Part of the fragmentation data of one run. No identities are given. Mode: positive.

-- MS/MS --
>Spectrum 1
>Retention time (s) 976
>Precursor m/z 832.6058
|m/e|Relative|
|-----|-----|
|832.604|739|
|774.533|243|
|773.529|682|
|650.538|387|
|649.534|999|
|628.560|105|
|627.552|167|
|341.315|95|
|184.079|237|
|146.986|662|

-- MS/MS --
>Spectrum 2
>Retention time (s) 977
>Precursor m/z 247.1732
|m/e|Relative|
|-----|-----|
|190.098|24|
|189.119|57|
|165.116|130|
|149.094|59|
|148.091|225|
|125.094|89|
|124.090|999|
|110.900|21|
|107.063|68|

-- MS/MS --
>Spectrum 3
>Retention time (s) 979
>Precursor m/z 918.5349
|m/e|Relative|
|-----|-----|
|784.564|116|
|783.570|477|
|782.559|999|
|724.486|261|
|723.487|489|
|600.499|221|
|599.494|362|
|577.512|204|
|184.073|157|
|146.981|440|

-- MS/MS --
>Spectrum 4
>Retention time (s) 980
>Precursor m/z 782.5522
|m/e|Relative|
|-----|-----|
|782.552|532|
|725.484|47|
|724.482|162|
|723.479|366|
|600.493|178|
|599.489|480|
|578.510|103|
|577.509|288|
|184.070|999|
|146.980|909|

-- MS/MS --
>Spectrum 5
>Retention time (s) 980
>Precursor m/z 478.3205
|m/e|Relative|
|-----|-----|
|478.317|415|
|420.246|233|
|419.241|307|
|340.290|217|
|339.282|999|
|338.265|231|
|163.015|339|
|133.097|183|
|121.098|199|
|104.105|217|

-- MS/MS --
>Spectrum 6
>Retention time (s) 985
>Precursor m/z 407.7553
|m/e|Relative|
|-----|-----|
|355.193|527|
|337.183|624|
|335.166|524|
|256.005|266|
|185.008|207|
|184.986|203|
|184.074|295|
|181.025|216|
|163.016|999|
|125.000|410|

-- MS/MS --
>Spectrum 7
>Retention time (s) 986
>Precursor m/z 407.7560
|m/e|Relative|
|-----|-----|
|355.192|872|
|354.197|281|
|338.184|244|
|337.182|756|
|336.178|245|
|335.166|999|
|333.149|272|
|184.074|367|
|163.015|742|
|125.000|608|

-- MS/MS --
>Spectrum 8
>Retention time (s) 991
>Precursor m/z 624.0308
|m/e|Relative|
|-----|-----|
|624.032|30|
|622.029|999|
|558.014|47|
|540.006|129|
|477.988|51|
|475.992|29|
|455.987|29|
|415.971|22|
|413.977|25|
|393.969|35|

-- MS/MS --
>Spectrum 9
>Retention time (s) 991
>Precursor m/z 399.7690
|m/e|Relative|
|-----|-----|
|373.967|237|
|339.219|658|
|321.210|406|
|289.939|244|
|247.934|282|
|229.920|222|
|163.015|253|
|133.971|242|
|117.960|375|
|115.961|999|

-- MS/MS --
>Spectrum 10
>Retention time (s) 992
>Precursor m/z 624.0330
|m/e|Relative|
|-----|-----|
|624.032|30|
|622.028|999|
|558.016|52|
|540.005|141|
|477.988|80|
|475.993|43|
|455.986|36|
|415.971|27|
|413.975|31|
|393.970|43|

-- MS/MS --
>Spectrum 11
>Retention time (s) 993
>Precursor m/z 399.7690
|m/e|Relative|
|-----|-----|
|340.221|240|
|339.218|479|
|331.213|300|
|321.212|597|
|295.196|336|
|247.933|344|
|163.015|476|
|131.975|263|
|117.960|280|
|115.961|999|

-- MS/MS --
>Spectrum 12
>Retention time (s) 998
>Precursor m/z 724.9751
|m/e|Relative|
|-----|-----|
|713.971|177|
|711.951|327|
|704.962|167|
|703.963|493|
|702.958|268|
|701.961|999|
|683.948|179|
|681.959|245|
|582.021|189|
|560.984|146|

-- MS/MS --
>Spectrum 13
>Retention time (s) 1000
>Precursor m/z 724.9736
|m/e|Relative|
|-----|-----|
|712.971|211|
|711.949|345|
|704.951|194|
|703.951|732|
|702.956|320|
|701.960|999|
|683.951|281|
|681.948|180|
|582.025|302|
|392.282|211|

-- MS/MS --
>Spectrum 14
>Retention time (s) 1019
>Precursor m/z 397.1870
|m/e|Relative|
|-----|-----|
|393.967|139|
|271.935|167|
|254.925|138|
|247.930|130|
|238.872|147|
|141.956|154|
|133.971|277|
|115.960|999|
|113.963|283|
|97.968|187|

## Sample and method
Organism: Homo sapiens
Mass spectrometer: maXis
Run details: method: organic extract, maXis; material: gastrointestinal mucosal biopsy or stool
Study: Human dataset
